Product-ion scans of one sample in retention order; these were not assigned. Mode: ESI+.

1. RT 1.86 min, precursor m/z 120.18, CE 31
peak_mz	abundance %
72.14	10
73.16	16
74.17	22
93.16	56
94.20	5
102.17	16
103.16	26
104.22	3
120.17	100

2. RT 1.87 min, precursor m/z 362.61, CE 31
peak_mz	abundance %
166.16	15
194.10	30
197.22	9
247.85	9
249.00	15
287.21	10
316.06	26
317.03	19
319.16	10
321.89	8
343.49	22
344.18	100
345.17	32
355.41	10

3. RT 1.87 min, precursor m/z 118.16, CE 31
peak_mz	abundance %
72.13	100

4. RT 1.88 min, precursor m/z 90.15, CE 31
peak_mz	abundance %
60.30	8
61.41	40
62.13	73
72.10	100
73.23	5
90.09	9

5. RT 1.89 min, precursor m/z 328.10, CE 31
peak_mz	abundance %
310.14	100

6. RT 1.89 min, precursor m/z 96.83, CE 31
peak_mz	abundance %
55.16	32
69.15	100
79.19	87

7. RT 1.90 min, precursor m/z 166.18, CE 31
peak_mz	abundance %
120.12	100

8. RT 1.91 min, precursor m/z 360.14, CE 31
peak_mz	abundance %
180.08	5
198.07	100

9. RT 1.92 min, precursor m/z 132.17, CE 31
peak_mz	abundance %
86.23	100

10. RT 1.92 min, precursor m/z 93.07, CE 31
peak_mz	abundance %
57.11	9
75.13	100

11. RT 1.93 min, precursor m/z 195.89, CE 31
peak_mz	abundance %
70.18	7
89.10	27
121.09	94
133.09	27
151.15	8
163.94	100
168.10	29
177.08	19
178.14	7
181.05	5

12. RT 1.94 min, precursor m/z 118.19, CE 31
peak_mz	abundance %
72.12	100

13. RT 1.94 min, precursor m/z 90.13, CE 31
peak_mz	abundance %
61.04	30
62.02	74
72.13	100
90.22	4

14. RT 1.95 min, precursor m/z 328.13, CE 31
peak_mz	abundance %
310.15	100

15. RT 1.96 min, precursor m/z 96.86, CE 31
peak_mz	abundance %
55.21	41
67.08	13
68.15	11
69.16	79
79.12	100
97.18	10

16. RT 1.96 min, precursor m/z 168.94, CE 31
peak_mz	abundance %
107.18	9
109.17	5
122.12	5
123.13	17
137.08	27
140.25	6
141.17	49
150.25	15
151.10	100
152.18	6

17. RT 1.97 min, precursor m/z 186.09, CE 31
peak_mz	abundance %
110.11	54
111.17	8
123.18	19
139.12	21
140.12	18
149.06	8
151.15	11
153.11	8
157.09	16
158.19	9
167.08	100
168.20	51
169.04	83
170.06	30

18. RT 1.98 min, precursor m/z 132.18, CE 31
peak_mz	abundance %
86.12	100

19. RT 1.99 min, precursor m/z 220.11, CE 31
peak_mz	abundance %
90.10	40
116.09	4
184.09	24
202.08	100

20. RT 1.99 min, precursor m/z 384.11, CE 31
peak_mz	abundance %
252.09	100

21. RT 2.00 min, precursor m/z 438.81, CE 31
peak_mz	abundance %
152.07	21
196.13	91
223.08	82
276.02	20
308.93	29
376.04	28
377.99	22
379.05	20
393.24	26
410.25	21
419.90	83
421.07	100
429.81	38
430.43	39

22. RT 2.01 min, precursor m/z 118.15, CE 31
peak_mz	abundance %
72.12	100

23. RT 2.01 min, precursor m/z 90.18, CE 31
peak_mz	abundance %
61.15	19
62.07	67
72.14	100
73.18	7

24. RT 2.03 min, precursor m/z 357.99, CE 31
peak_mz	abundance %
196.09	100

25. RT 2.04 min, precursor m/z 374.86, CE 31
peak_mz	abundance %
157.22	6
185.15	4
229.00	4
301.23	5
316.12	7
330.26	5
340.10	90
342.05	5
346.00	7
356.17	21
357.35	52
358.07	100
358.98	5
364.86	5

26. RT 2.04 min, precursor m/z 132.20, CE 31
peak_mz	abundance %
86.14	100

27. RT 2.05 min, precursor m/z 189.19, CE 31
peak_mz	abundance %
132.15	19
143.11	100
171.01	53

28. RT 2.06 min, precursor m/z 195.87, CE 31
peak_mz	abundance %
70.11	12
89.13	5
133.13	5
137.10	18
151.05	7
154.09	32
163.99	100
177.05	9
178.07	8
179.15	5

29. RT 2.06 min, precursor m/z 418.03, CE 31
peak_mz	abundance %
400.09	100
406.81	4

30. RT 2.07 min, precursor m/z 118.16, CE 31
peak_mz	abundance %
72.17	100

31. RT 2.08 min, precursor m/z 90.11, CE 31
peak_mz	abundance %
58.14	4
60.41	4
61.58	39
62.20	42
72.06	100
73.13	4

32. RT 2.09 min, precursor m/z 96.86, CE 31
peak_mz	abundance %
55.13	23
67.19	7
68.13	6
69.16	82
79.05	100

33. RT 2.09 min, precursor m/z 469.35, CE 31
peak_mz	abundance %
156.39	6
157.23	79
185.05	100
186.01	8
256.23	9
280.18	7
419.18	9
423.48	6
448.03	18
450.08	16
451.40	40
454.39	6
460.23	5

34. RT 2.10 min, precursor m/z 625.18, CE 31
peak_mz	abundance %
391.15	13
419.12	16
503.51	100
504.38	11
540.20	25
559.19	11
563.62	60
564.23	92
571.94	36
579.61	20
601.47	22
607.55	43
609.67	12
613.64	14

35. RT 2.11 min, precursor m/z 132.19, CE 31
peak_mz	abundance %
86.12	100

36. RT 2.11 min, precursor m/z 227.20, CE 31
peak_mz	abundance %
100.19	6
209.18	100

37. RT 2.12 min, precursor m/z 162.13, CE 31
peak_mz	abundance %
102.16	22
115.22	20
116.07	42
117.12	89
119.10	34
129.06	23
130.08	80
132.04	43
133.01	26
134.17	28
143.08	63
144.04	90
145.05	100
162.03	66

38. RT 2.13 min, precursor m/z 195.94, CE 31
peak_mz	abundance %
70.14	8
137.09	33
154.08	74
163.93	100
178.07	4
179.15	6

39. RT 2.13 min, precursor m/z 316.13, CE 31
peak_mz	abundance %
270.11	100
271.13	14

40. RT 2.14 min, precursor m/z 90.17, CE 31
peak_mz	abundance %
60.83	21
61.92	88
72.03	100
73.19	6

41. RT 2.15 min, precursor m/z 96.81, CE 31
peak_mz	abundance %
55.15	17
67.20	8
69.15	95
79.14	100
96.44	5

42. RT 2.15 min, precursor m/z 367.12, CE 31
peak_mz	abundance %
229.12	12
331.13	12
349.12	100

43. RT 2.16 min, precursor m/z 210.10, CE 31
peak_mz	abundance %
191.19	31
192.13	100
193.11	44

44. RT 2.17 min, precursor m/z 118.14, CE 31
peak_mz	abundance %
72.13	100

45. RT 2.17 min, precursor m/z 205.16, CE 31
peak_mz	abundance %
188.17	100

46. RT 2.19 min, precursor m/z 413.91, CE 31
peak_mz	abundance %
188.10	34
191.07	6
192.13	19
193.20	7
205.10	100
209.34	12
210.12	99

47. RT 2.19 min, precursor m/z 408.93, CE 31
peak_mz	abundance %
188.12	25
205.09	100

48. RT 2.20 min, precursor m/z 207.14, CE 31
peak_mz	abundance %
189.03	100
190.15	16

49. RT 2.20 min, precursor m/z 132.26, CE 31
peak_mz	abundance %
86.11	100

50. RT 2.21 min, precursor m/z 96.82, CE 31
peak_mz	abundance %
55.32	25
69.12	100
96.85	14

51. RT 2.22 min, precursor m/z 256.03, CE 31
peak_mz	abundance %
239.12	100

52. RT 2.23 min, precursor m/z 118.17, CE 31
peak_mz	abundance %
72.11	100

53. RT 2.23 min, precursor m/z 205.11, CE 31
peak_mz	abundance %
188.10	100

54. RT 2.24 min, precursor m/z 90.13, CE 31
peak_mz	abundance %
61.45	62
62.15	60
72.04	100
90.20	6

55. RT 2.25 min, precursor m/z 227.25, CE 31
peak_mz	abundance %
100.21	6
209.14	100
210.17	5

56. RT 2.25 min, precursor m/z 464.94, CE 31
peak_mz	abundance %
161.12	4
189.14	11
286.18	5
317.32	5
395.48	9
409.22	4
438.19	7
444.24	100
446.32	8
452.95	37

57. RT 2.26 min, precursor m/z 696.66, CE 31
peak_mz	abundance %
428.23	17
446.32	15
536.02	22
545.03	100
602.55	37
621.95	34
631.05	63
640.06	45
665.60	20
674.48	38
678.34	20
679.22	36
687.43	77
688.12	38

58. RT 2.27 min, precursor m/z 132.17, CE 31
peak_mz	abundance %
86.14	100

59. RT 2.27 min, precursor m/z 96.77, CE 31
peak_mz	abundance %
55.04	40
67.07	9
69.12	100
79.15	96
97.12	9

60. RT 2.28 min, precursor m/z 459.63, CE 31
peak_mz	abundance %
156.13	47
341.34	5
358.47	5
368.12	39
377.10	13
395.30	8
412.23	13
413.35	8
427.39	15
443.17	34
445.52	9
446.13	31
450.55	100
459.82	6

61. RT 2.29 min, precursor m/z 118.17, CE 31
peak_mz	abundance %
72.13	100

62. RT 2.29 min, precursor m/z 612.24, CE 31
peak_mz	abundance %
490.26	6
508.25	5
556.71	4
560.69	4
569.14	7
574.76	100
594.26	10
600.23	20
600.93	6

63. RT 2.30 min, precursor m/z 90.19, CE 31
peak_mz	abundance %
61.04	18
61.97	100
72.16	92
73.15	5
90.15	4

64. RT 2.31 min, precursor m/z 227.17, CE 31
peak_mz	abundance %
100.14	6
209.17	100

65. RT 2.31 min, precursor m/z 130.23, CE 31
peak_mz	abundance %
57.18	15
74.13	100
130.16	48

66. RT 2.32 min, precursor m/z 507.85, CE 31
peak_mz	abundance %
225.19	8
288.16	6
317.37	5
401.78	4
415.20	14
446.32	13
450.84	16
455.70	6
464.86	47
466.02	13
484.53	28
489.80	14
495.84	100

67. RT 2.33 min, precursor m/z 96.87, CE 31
peak_mz	abundance %
55.15	47
69.10	71
79.17	100

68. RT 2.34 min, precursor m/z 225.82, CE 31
peak_mz	abundance %
105.04	20
147.06	20
165.17	20
166.13	22
169.13	29
181.07	36
182.06	30
183.10	22
193.06	17
194.08	18
197.14	54
207.08	46
208.09	51
209.10	100

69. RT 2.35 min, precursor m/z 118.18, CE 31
peak_mz	abundance %
72.13	100

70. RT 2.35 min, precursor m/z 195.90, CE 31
peak_mz	abundance %
153.08	5
163.93	100
177.12	4

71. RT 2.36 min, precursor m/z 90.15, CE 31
peak_mz	abundance %
60.39	7
61.41	34
62.10	77
72.10	100

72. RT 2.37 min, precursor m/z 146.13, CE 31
peak_mz	abundance %
85.10	100
86.10	19
99.07	11
100.10	6
103.12	4
127.08	75
128.09	21
129.13	9
146.13	5

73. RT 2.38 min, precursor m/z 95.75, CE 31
peak_mz	abundance %
63.13	12
67.15	100
69.08	4
78.20	6
86.55	7

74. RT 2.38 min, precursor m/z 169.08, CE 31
peak_mz	abundance %
107.18	8
109.19	7
123.13	18
137.00	37
140.11	4
141.08	49
150.25	13
151.07	100
152.09	7

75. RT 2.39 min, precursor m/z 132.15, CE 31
peak_mz	abundance %
86.25	100

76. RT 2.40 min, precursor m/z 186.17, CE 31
peak_mz	abundance %
110.05	76
111.18	13
123.11	18
127.22	15
139.15	20
140.17	19
143.10	13
151.13	12
157.05	29
158.14	11
167.05	99
168.15	58
169.06	100
170.04	41

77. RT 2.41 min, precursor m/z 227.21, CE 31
peak_mz	abundance %
100.16	6
209.16	100

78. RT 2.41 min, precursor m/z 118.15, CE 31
peak_mz	abundance %
72.16	100

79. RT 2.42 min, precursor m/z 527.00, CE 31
peak_mz	abundance %
423.41	5
475.34	7
483.80	7
490.20	6
508.50	4
514.92	100

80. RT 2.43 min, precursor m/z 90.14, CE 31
peak_mz	abundance %
60.41	6
61.09	18
61.98	100
72.14	92
73.22	7

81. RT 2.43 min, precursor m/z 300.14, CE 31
peak_mz	abundance %
283.12	100

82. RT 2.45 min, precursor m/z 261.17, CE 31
peak_mz	abundance %
86.22	29
132.13	100
198.16	4
243.09	6
244.18	24

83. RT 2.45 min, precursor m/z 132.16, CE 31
peak_mz	abundance %
86.24	100

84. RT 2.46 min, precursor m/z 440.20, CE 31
peak_mz	abundance %
152.15	30
223.12	100
224.19	10

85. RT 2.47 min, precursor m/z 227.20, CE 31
peak_mz	abundance %
100.14	6
209.16	100

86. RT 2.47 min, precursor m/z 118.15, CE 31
peak_mz	abundance %
72.13	100

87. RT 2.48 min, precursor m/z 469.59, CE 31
peak_mz	abundance %
189.13	10
402.39	10
407.41	5
416.44	6
442.90	5
446.38	6
448.90	100
457.43	26
458.12	7

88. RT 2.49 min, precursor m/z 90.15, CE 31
peak_mz	abundance %
61.17	16
62.02	100
72.01	97
73.12	4

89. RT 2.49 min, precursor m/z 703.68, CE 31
peak_mz	abundance %
446.36	19
543.63	17
551.86	61
552.55	38
575.35	17
609.46	19
628.84	18
629.53	16
637.99	64
646.96	22
647.57	25
681.65	22
685.57	46
694.71	100

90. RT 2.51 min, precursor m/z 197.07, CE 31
peak_mz	abundance %
151.12	8
163.97	4
169.15	6
178.22	10
179.08	100

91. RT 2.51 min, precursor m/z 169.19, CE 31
peak_mz	abundance %
150.35	5
151.14	100
152.19	5

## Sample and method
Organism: Rattus norvegicus
Acquired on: Thermo Q Exactive Orbitrap
This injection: material: brain tissue; method: positive mode, reversed phase C18-PFP; chromatography: Reversed phase; ACE Excel 2 C18-PFP (100 x 2.1mm, 2um)
Data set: Cocaine administration and withdrawal
